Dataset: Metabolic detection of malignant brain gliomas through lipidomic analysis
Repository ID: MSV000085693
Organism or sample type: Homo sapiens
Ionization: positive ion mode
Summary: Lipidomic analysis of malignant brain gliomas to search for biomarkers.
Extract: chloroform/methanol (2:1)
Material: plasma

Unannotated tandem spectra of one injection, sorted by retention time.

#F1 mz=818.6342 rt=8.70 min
mz,intensity
60.0815,3
86.0970,16
125.0000,8
184.0733,100
185.0764,3
760.5848,20
761.5876,5

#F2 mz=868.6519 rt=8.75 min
mz,intensity
86.0970,17
125.0000,9
184.0733,100
185.0770,3
810.6006,18
811.6034,6

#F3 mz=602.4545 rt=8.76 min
mz,intensity
57.0707,4
59.0612,3
67.0549,3
71.0862,3
81.0706,4
85.1016,3
95.0860,4
98.0967,4
109.1016,3
224.2370,4
252.2319,9
280.2639,5
316.2406,15
374.2443,4
392.2561,11
526.4385,100
527.4417,24
602.4542,7

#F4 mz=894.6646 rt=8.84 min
mz,intensity
86.0970,19
104.1074,2
125.0001,10
184.0735,100
185.0771,3
836.6155,21
837.6182,6

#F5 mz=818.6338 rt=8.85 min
mz,intensity
60.0816,3
86.0971,15
125.0001,8
184.0734,100
185.0772,3
760.5853,17
761.5894,5

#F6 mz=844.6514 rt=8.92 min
mz,intensity
60.0815,3
86.0970,15
125.0000,8
184.0734,100
185.0767,3
786.6003,17
787.6035,6

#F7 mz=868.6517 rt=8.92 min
mz,intensity
86.0970,17
125.0000,8
184.0733,100
185.0771,3
810.6008,21
811.6027,6

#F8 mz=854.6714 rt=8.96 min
mz,intensity
60.0816,3
86.0970,17
104.1074,2
125.0000,7
184.0734,100
185.0763,2
796.6208,17
797.6270,5

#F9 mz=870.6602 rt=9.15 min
mz,intensity
86.0970,18
125.0000,10
184.0734,100
185.0770,4
812.6159,17
813.6196,6

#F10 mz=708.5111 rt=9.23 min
mz,intensity
57.0707,10
91.9362,3
327.0779,25
383.1410,43
384.1438,6
439.2034,51
440.2069,10
495.2662,99
496.2690,22
551.3295,46
552.3287,13
607.3907,37
608.3976,11
663.4534,100
664.4568,35
708.5128,17

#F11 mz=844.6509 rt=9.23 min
mz,intensity
60.0816,3
86.0971,16
125.0001,10
184.0734,100
185.0769,3
786.6006,17
787.6030,6

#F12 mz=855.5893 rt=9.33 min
mz,intensity
60.0817,3
86.0970,17
125.0001,11
184.0734,100
185.0775,4
796.6214,4
797.6281,3
855.5848,3

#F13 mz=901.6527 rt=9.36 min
mz,intensity
67.0552,2
71.0737,3
86.0971,36
88.1130,2
95.0862,3
146.9816,17
184.0731,24
601.5211,3
603.5364,2
642.6209,3
682.6106,100
682.7285,4
683.6155,32
806.6014,3
842.5797,33
843.5882,9
901.6536,80

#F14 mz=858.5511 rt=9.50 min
mz,intensity
60.0816,3
86.0970,20
125.0000,11
146.9816,5
184.0734,100
185.0773,3
858.5597,14

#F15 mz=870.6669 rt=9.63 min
mz,intensity
86.0971,17
125.0000,9
184.0734,100
185.0770,3
812.6165,21
813.6201,8

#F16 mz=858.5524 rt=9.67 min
mz,intensity
60.0816,3
86.0971,19
125.0001,11
184.0734,100
185.0768,4
800.6110,2
858.5500,10

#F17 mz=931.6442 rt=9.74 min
mz,intensity
71.0736,2
81.0705,3
86.0970,23
95.0860,2
104.1074,5
125.0001,12
184.0735,100
185.0771,3
375.0075,2
854.5523,3
913.6332,24
914.6365,9
931.6459,3

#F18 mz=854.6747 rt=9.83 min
mz,intensity
60.0816,4
86.0970,17
125.0000,10
184.0734,100
185.0766,3
796.6220,16
797.6259,7

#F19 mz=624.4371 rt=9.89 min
mz,intensity
58.0661,2
59.0612,71
60.0645,2
86.0243,2
88.1127,3
95.0858,3
107.0752,2
183.8231,2
200.9499,2
206.8370,2
206.8640,2
233.8607,2
302.9132,2
411.0272,2
468.1491,2
588.4604,29
589.4616,4
624.4359,100

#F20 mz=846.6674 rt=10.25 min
mz,intensity
59.0612,3
60.0816,3
86.0970,15
125.0000,8
184.0733,100
185.0767,3
788.6155,16
789.6188,5

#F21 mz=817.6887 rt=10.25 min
mz,intensity
59.0612,4
60.0816,3
86.0970,15
125.0000,9
184.0733,100
185.0766,4
367.3368,2
385.3460,3
759.6379,11
760.6471,3

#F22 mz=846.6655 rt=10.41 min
mz,intensity
60.0816,3
86.0970,17
125.0000,8
184.0734,100
185.0769,3
788.6164,17
789.6201,6

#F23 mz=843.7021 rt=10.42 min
mz,intensity
59.0612,2
60.0816,3
86.0970,15
125.0000,8
184.0733,100
185.0767,3
785.6528,10
786.6590,3

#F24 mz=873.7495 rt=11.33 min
mz,intensity
86.0970,13
125.0000,9
184.0733,100
185.0769,3
815.6998,11
816.7010,4

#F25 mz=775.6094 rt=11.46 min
mz,intensity
59.0612,100
86.0968,2
184.0733,12
295.2258,2
369.3515,11
370.3558,3

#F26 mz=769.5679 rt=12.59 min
mz,intensity
59.0612,4
71.0862,2
74.0971,3
81.0706,2
88.1126,100
89.1159,19
90.9772,3
95.0861,3
109.1016,2
184.0739,3
301.2141,3
333.2407,3
701.5837,18
702.5887,4

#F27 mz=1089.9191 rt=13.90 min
mz,intensity
133.1020,2
158.9649,2
183.1843,2
184.0740,3
454.8758,2
721.5724,47
722.5790,13
745.3126,2
879.3137,2
1089.9155,100

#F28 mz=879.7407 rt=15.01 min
mz,intensity
81.0706,17
95.0860,6
124.0965,5
443.5375,5
793.8458,6
879.7354,100

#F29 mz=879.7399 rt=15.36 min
mz,intensity
67.0552,9
71.0862,6
81.0706,15
90.9768,8
95.0864,12
97.1014,7
254.8359,6
337.7933,7
366.9399,6
487.3154,7
879.7390,100

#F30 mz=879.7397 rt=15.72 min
mz,intensity
69.0704,8
81.0703,7
82.9883,5
83.0861,8
91.9283,11
92.0744,6
97.1019,6
109.1014,9
122.1427,6
124.0991,6
148.1010,6
231.9969,6
481.4074,7
879.7379,100

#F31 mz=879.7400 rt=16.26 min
mz,intensity
67.0548,9
69.0706,7
81.0702,6
95.0859,10
109.1015,8
385.8121,7
612.7604,6
879.7400,100

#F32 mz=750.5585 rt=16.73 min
mz,intensity
56.9111,2
88.1127,100
89.1160,3
90.9772,18
115.8820,3
135.0032,5
157.1531,3
158.9649,4
226.9514,20
240.9676,13
373.1068,3
572.2757,3
719.3825,4
720.6384,4

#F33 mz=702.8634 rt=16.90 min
mz,intensity
59.0610,4
68.1002,3
73.0290,7
90.9771,93
158.9640,54
184.0729,8
196.9914,4
202.9521,5
226.9511,100
234.9592,5
290.2063,5
334.2393,5
335.2190,17
362.9244,30
430.9133,25

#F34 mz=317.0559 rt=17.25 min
mz,intensity
59.0611,4
73.9446,2
88.1126,2
90.9771,14
104.9925,3
187.0656,3
231.0555,45
243.0567,5
245.9318,2
248.9651,4
278.1764,2
289.0606,52
290.0652,4
317.0555,100
